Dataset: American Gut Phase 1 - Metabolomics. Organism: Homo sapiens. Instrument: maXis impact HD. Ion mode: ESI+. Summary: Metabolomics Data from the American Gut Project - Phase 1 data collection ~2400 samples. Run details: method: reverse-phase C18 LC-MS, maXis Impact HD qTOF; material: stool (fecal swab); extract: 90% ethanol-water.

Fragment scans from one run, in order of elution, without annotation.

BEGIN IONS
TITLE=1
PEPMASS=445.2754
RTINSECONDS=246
445.274 100
248.898 13
121.075 12
83.049 11
223.131 10
313.130 9
131.045 9
215.121 9
216.924 9
158.917 8
197.917 8
365.170 8
233.170 8
319.224 8
113.058 8
394.009 8
177.136 7
206.126 7
END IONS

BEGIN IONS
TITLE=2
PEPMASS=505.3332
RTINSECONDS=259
505.339 100
298.083 7
131.088 7
503.219 7
439.236 6
109.064 5
190.134 5
329.185 5
127.077 5
233.155 5
166.030 4
130.085 4
148.088 4
271.124 4
488.292 4
491.037 4
89.057 4
149.096 4
END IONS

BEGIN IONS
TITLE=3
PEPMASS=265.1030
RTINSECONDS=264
265.103 100
107.085 11
208.141 11
206.108 10
237.270 10
223.130 9
263.242 9
137.128 9
178.033 9
260.992 9
122.072 8
165.088 8
154.940 8
224.050 7
248.248 7
205.051 7
117.067 5
224.164 5
END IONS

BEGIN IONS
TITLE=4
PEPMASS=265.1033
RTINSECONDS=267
265.105 100
146.024 12
194.087 10
185.132 10
231.172 10
183.096 8
190.931 7
154.979 6
143.155 5
END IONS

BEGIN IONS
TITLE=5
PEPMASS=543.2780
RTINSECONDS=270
543.279 100
541.238 33
101.057 14
381.011 11
187.105 10
145.104 9
343.229 9
159.083 8
175.130 8
180.126 8
199.125 8
219.139 7
500.993 7
134.088 7
236.091 7
305.174 6
355.228 6
253.177 6
END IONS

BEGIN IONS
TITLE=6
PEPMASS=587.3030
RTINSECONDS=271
587.307 100
133.084 32
221.139 20
585.244 18
178.119 16
585.285 15
272.827 13
183.140 13
569.311 12
107.082 11
117.067 11
551.025 11
459.192 11
266.161 10
465.209 9
89.059 9
584.271 9
199.139 8
END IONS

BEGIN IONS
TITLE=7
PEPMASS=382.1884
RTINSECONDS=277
321.169 100
382.190 66
121.099 42
320.156 26
380.241 19
322.165 18
167.074 16
239.154 16
146.112 15
202.972 15
281.104 14
236.221 13
151.098 13
93.071 12
365.327 12
158.879 12
263.118 12
362.291 11
END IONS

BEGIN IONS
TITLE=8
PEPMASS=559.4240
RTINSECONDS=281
541.390 100
175.133 86
117.089 74
559.424 32
349.255 25
125.059 17
166.162 16
423.314 15
261.267 15
367.272 15
463.184 15
445.320 14
175.028 14
432.186 14
493.288 14
541.479 14
557.287 14
309.199 13
END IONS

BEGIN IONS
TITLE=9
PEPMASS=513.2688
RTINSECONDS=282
513.270 100
275.109 7
335.173 5
473.288 5
278.122 5
115.040 4
489.416 4
137.113 4
332.219 4
164.919 3
146.071 3
511.249 3
139.114 3
166.047 3
440.839 3
511.196 3
216.131 3
511.296 3
END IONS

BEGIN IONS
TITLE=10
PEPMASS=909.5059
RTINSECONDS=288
909.504 100
216.127 14
905.561 13
189.159 9
339.188 8
907.453 8
339.922 7
489.266 7
721.428 7
87.044 7
256.105 7
435.279 7
213.054 7
722.412 7
267.131 7
305.156 7
511.974 7
731.801 7
END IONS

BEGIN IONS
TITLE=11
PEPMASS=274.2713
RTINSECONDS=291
274.272 100
256.264 11
106.084 9
205.125 8
179.143 6
115.071 6
108.022 5
140.084 5
230.101 5
228.184 5
83.047 4
212.194 3
END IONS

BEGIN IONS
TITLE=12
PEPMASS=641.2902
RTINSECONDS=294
343.129 100
344.128 27
161.094 18
325.160 15
439.276 14
175.128 11
483.171 11
639.299 11
583.799 11
602.167 11
368.121 10
186.958 10
327.189 10
579.291 9
393.212 9
513.175 9
559.271 9
207.013 8
END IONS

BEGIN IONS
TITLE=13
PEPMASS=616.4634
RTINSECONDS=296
616.456 100
265.946 91
247.935 75
246.919 68
243.942 64
477.988 64
331.956 63
245.935 61
288.930 61
613.288 60
309.952 55
413.978 53
349.960 52
241.944 50
204.973 48
269.943 47
270.926 45
393.967 44
END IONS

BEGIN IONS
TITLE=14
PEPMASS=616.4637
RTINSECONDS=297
117.089 100
246.921 69
616.468 57
247.934 57
455.987 52
558.023 49
290.930 41
393.978 40
269.937 37
413.983 33
540.000 32
267.940 31
245.938 28
289.936 28
274.931 27
210.917 26
599.430 25
233.171 23
END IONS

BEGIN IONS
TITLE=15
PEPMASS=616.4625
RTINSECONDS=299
245.936 100
616.471 92
600.446 77
475.995 75
243.940 68
175.132 65
289.940 63
247.933 58
309.950 56
599.440 53
477.989 52
331.950 50
269.943 48
540.011 47
117.088 47
455.981 44
274.934 41
413.986 41
END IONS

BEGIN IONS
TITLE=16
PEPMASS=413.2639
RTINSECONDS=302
413.269 100
291.148 11
351.176 10
411.196 8
150.069 7
352.194 6
349.205 5
225.021 4
410.193 4
204.026 4
371.157 4
129.099 4
327.195 4
209.156 3
216.118 3
252.206 3
249.178 3
344.145 3
END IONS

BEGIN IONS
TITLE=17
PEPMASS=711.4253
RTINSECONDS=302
413.265 100
414.246 15
431.275 11
319.160 9
481.261 9
273.109 8
709.457 8
199.132 8
630.428 7
232.122 6
271.231 6
199.157 6
592.175 6
392.143 6
392.277 6
395.120 6
709.293 6
175.145 6
END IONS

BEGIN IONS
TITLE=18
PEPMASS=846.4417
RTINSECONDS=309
119.084 100
415.213 94
437.192 30
432.237 28
135.079 24
281.142 18
416.210 11
120.088 10
843.397 8
433.249 7
149.022 7
844.535 7
147.062 6
178.083 6
438.198 6
205.088 6
785.389 6
282.139 6
END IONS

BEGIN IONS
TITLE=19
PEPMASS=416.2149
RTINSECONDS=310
119.084 100
135.081 15
120.086 9
133.062 5
END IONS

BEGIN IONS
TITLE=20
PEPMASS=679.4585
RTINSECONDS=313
679.461 100
357.152 5
676.387 4
672.556 3
99.082 3
676.511 3
497.319 3
650.491 3
676.349 3
337.197 3
647.339 2
110.070 2
291.159 2
644.873 2
245.143 2
659.460 2
174.985 2
175.130 2
END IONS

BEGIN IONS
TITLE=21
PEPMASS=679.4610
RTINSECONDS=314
679.462 100
677.414 2
676.691 2
675.379 2
117.095 2
463.278 2
213.131 2
335.660 2
140.074 2
458.216 2
563.003 2
127.074 1
219.166 1
265.157 1
677.467 1
676.490 1
362.258 1
660.468 1
END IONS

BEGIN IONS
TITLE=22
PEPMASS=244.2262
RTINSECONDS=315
244.224 100
202.218 65
226.211 24
184.202 21
203.219 11
242.285 10
227.214 9
185.207 8
99.042 6
221.769 6
216.203 5
87.042 5
129.994 5
174.972 3
172.118 3
END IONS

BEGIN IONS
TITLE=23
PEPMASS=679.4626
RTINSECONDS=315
679.460 100
357.143 4
136.119 2
279.126 2
317.219 2
468.939 2
199.123 2
335.110 2
336.174 2
176.139 2
197.123 2
333.169 1
578.492 1
353.244 1
504.212 1
553.373 1
644.406 1
664.752 1
END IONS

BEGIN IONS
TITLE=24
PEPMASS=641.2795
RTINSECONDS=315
641.282 100
581.253 36
639.301 27
199.148 22
579.280 15
105.863 15
157.099 15
582.255 14
257.191 11
521.230 8
399.215 8
401.193 6
125.095 6
137.095 6
273.054 6
639.255 6
92.055 5
131.084 5
END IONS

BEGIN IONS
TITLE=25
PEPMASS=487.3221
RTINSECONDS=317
487.323 100
444.146 32
421.135 18
227.175 16
187.145 16
420.190 15
447.169 15
426.149 13
233.185 13
247.167 13
413.248 13
109.095 13
145.103 12
353.235 12
383.103 11
229.029 10
385.114 10
392.020 10
END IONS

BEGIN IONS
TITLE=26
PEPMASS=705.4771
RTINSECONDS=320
357.279 100
339.263 12
358.285 11
248.172 5
387.154 5
81.068 5
376.295 4
261.183 4
END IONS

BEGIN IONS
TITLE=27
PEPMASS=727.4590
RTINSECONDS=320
415.278 100
416.286 30
433.289 18
725.326 11
128.069 5
357.275 5
119.083 5
727.458 5
358.286 4
192.077 4
299.126 4
END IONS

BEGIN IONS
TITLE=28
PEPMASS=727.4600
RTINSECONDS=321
415.280 100
416.281 30
413.266 19
357.277 14
433.301 12
725.349 9
414.257 8
415.220 6
358.280 6
284.755 5
411.341 5
386.250 4
419.312 4
724.323 4
END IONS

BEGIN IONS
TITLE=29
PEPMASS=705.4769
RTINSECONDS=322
357.278 100
355.262 54
373.271 42
358.285 26
356.260 16
375.286 10
357.142 10
371.156 10
319.240 9
374.275 8
339.264 8
133.095 8
181.124 8
337.247 8
95.084 7
221.140 7
259.167 7
359.283 7
END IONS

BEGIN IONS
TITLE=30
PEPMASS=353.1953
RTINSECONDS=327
353.197 100
293.167 21
331.200 14
351.195 12
167.138 9
168.138 8
118.047 8
291.166 7
163.143 6
337.219 6
229.989 6
242.996 6
247.926 6
334.292 6
81.065 5
95.031 5
198.061 5
130.072 5
END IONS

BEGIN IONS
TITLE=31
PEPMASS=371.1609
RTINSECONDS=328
371.166 100
221.086 11
123.117 10
308.866 8
191.150 7
311.303 7
169.014 7
247.923 7
159.120 6
177.093 6
212.954 6
249.172 5
335.185 4
END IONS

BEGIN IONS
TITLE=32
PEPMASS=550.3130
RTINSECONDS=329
550.317 100
548.295 11
93.068 10
532.297 10
200.130 7
379.102 7
411.251 7
547.804 7
129.073 7
547.383 7
407.260 7
469.398 7
75.055 7
214.169 7
372.120 6
533.689 6
160.994 6
466.075 5
END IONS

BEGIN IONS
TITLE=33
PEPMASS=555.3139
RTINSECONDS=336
555.317 100
553.264 12
297.083 9
496.262 8
87.041 8
119.084 7
129.057 7
147.113 6
553.780 6
489.105 6
133.080 6
257.187 6
199.172 5
123.118 5
513.037 5
551.292 5
89.059 5
339.953 5
END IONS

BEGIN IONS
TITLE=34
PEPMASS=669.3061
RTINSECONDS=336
669.313 100
667.325 93
609.293 31
427.244 18
607.312 17
359.218 17
429.218 16
287.194 15
489.255 14
145.103 14
425.225 13
488.275 13
490.250 13
367.215 12
237.812 12
154.080 11
341.212 11
547.282 11
END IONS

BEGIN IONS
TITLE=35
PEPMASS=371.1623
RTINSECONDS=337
371.161 100
369.217 11
268.258 9
162.152 9
348.202 8
111.004 7
175.120 7
81.068 6
346.211 6
107.086 6
185.127 6
221.068 6
301.160 6
330.198 5
212.914 4
293.142 4
105.068 4
END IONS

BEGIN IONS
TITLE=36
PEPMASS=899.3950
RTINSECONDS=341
899.393 100
897.412 35
839.381 18
207.116 17
419.219 12
797.730 12
198.151 11
277.204 11
553.260 11
224.135 10
144.086 10
169.100 10
337.211 10
393.204 10
566.240 10
129.929 9
575.010 9
193.097 9
END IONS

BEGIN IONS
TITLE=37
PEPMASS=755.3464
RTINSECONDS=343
755.351 100
753.366 83
253.188 18
635.313 16
455.235 16
693.348 15
169.099 14
320.188 12
697.308 12
313.219 12
695.335 11
393.255 11
237.154 9
371.176 9
575.289 9
636.320 8
453.253 8
751.506 8
END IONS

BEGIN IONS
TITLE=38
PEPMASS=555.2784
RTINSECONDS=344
555.281 100
495.251 27
435.233 18
143.105 9
317.191 8
233.197 8
237.154 8
101.058 7
352.964 7
496.246 7
214.179 7
139.142 7
239.046 7
248.135 7
89.055 6
197.125 6
197.154 6
511.719 6
END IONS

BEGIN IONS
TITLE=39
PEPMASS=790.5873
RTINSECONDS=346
790.597 100
117.091 33
372.158 21
233.177 18
385.177 17
419.169 16
633.855 16
131.067 16
742.349 15
787.478 15
168.103 15
503.208 15
772.465 14
363.091 13
181.120 12
77.058 12
541.171 12
281.977 12
END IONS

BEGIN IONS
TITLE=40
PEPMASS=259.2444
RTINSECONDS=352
230.248 100
240.231 57
259.246 50
241.233 13
231.253 12
212.238 11
END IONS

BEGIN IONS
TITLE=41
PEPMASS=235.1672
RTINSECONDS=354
235.168 100
179.106 20
109.101 9
132.958 5
END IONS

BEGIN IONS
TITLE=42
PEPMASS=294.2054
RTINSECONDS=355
221.115 100
161.096 55
277.179 42
203.105 36
165.053 26
179.111 19
222.119 11
160.080 10
235.204 8
175.111 8
177.127 8
263.129 8
176.109 7
180.109 7
212.200 7
137.053 6
219.146 6
239.125 6
END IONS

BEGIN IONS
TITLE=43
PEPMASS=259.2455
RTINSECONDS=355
230.247 100
240.231 55
259.247 18
212.236 14
231.248 11
241.236 5
213.244 4
END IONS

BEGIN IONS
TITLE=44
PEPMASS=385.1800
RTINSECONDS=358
385.178 100
133.064 9
134.995 5
304.694 5
239.059 5
305.218 4
361.128 4
84.079 4
167.101 4
176.064 4
383.328 3
383.286 3
END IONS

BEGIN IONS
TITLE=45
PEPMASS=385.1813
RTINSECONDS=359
385.177 100
84.078 11
374.359 8
93.071 6
239.088 6
285.950 6
186.122 6
195.169 6
368.282 6
163.152 5
258.101 5
331.229 5
164.996 4
317.179 4
360.213 4
329.019 4
366.236 4
END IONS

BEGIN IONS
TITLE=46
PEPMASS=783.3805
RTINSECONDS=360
783.382 100
723.348 32
781.402 22
779.386 17
780.404 14
201.160 12
541.308 12
721.347 9
401.170 9
780.016 9
117.092 8
385.197 8
177.113 8
461.285 8
694.664 8
213.161 8
741.356 7
463.395 7
END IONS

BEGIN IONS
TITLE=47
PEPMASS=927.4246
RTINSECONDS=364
927.428 100
925.448 21
868.386 9
567.298 8
89.058 7
131.087 6
868.442 6
906.512 6
366.248 5
865.412 5
306.190 5
183.114 5
808.381 5
867.413 5
407.137 4
627.326 4
807.412 4
367.206 4
END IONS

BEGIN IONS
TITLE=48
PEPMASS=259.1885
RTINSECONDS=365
129.053 100
185.116 54
101.059 51
147.064 33
111.043 25
148.069 13
112.044 10
186.117 9
240.270 4
END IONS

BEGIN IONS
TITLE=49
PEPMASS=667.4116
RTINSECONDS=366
133.084 100
667.404 90
89.057 86
291.233 84
665.755 76
210.115 51
85.100 50
166.088 45
199.127 36
243.151 36
665.423 36
407.206 32
177.112 31
279.823 30
144.075 27
165.091 27
175.101 25
124.080 24
END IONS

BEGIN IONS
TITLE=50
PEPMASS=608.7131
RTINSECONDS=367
89.058 100
608.708 96
133.084 93
177.112 63
221.137 49
606.726 44
291.233 42
85.101 40
607.055 35
247.206 33
87.043 31
121.063 30
124.080 29
166.088 27
127.146 25
175.095 24
602.697 23
451.231 23
END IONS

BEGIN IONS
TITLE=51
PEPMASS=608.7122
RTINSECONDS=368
89.058 100
133.086 96
608.708 73
177.110 69
247.205 53
606.719 38
451.231 35
144.075 34
85.100 32
229.192 31
551.287 29
121.063 27
221.135 27
291.232 25
407.200 24
602.691 23
87.041 23
210.119 22
END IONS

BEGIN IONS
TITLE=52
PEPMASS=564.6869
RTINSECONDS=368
133.084 100
89.059 81
177.112 60
121.066 45
564.681 41
291.228 39
85.099 39
247.204 30
127.146 29
221.135 29
188.101 23
144.075 23
265.163 23
311.204 22
166.087 21
165.090 21
155.099 20
146.094 20
END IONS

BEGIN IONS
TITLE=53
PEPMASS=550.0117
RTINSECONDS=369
133.084 100
89.058 48
85.100 46
177.112 43
221.137 29
121.061 27
209.115 25
407.206 24
247.204 24
87.042 21
166.090 20
451.228 19
544.321 18
291.229 17
199.126 16
144.076 15
254.142 14
333.715 13
END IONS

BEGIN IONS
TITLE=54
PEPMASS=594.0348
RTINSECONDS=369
133.085 100
594.033 82
89.059 66
177.110 44
87.042 39
291.228 34
121.062 32
166.090 29
221.135 27
588.356 25
188.103 25
592.042 24
144.077 21
592.369 21
355.229 20
495.256 20
588.019 19
232.129 19
END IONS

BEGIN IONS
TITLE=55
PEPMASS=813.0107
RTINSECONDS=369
813.016 100
811.037 35
810.534 30
89.058 29
133.084 27
247.206 21
291.229 19
177.112 18
265.164 13
407.202 13
121.063 11
166.089 10
221.139 10
335.255 8
87.042 8
811.406 8
802.532 8
165.091 7
END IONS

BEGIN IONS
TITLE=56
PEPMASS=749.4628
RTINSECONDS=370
749.452 100
746.971 51
747.476 47
133.084 20
89.058 15
247.206 10
177.111 10
291.233 8
221.138 7
407.204 7
144.076 6
738.460 6
166.091 4
85.099 3
212.132 3
495.255 3
287.143 3
363.184 3
END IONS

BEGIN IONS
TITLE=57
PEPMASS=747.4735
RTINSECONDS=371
747.473 100
133.084 48
89.059 47
744.995 35
744.493 33
745.500 29
177.110 28
247.204 26
291.230 18
121.064 15
451.224 13
131.068 12
144.075 11
147.078 11
221.139 10
738.467 9
335.257 9
243.153 9
END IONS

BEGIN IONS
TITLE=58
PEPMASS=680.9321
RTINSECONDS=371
680.933 100
133.084 52
177.112 34
89.058 34
678.459 32
247.203 24
678.954 21
121.063 20
291.230 19
672.920 17
85.100 13
677.408 12
672.420 12
155.100 11
165.089 9
451.236 9
243.151 8
87.042 8
END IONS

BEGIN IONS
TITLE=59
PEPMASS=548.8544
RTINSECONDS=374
133.084 100
540.340 95
548.855 81
177.112 69
89.058 68
540.842 60
291.229 49
232.128 46
121.061 43
166.087 34
87.042 32
471.299 32
221.137 29
199.122 26
254.141 25
85.099 23
451.232 21
538.360 20
END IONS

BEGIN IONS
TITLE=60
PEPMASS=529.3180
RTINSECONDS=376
529.321 100
133.085 13
227.200 13
527.347 12
526.835 11
89.058 10
85.100 9
177.109 8
121.064 8
455.254 8
228.204 6
291.226 5
455.752 5
518.835 5
166.086 5
165.091 5
526.307 5
518.327 5
END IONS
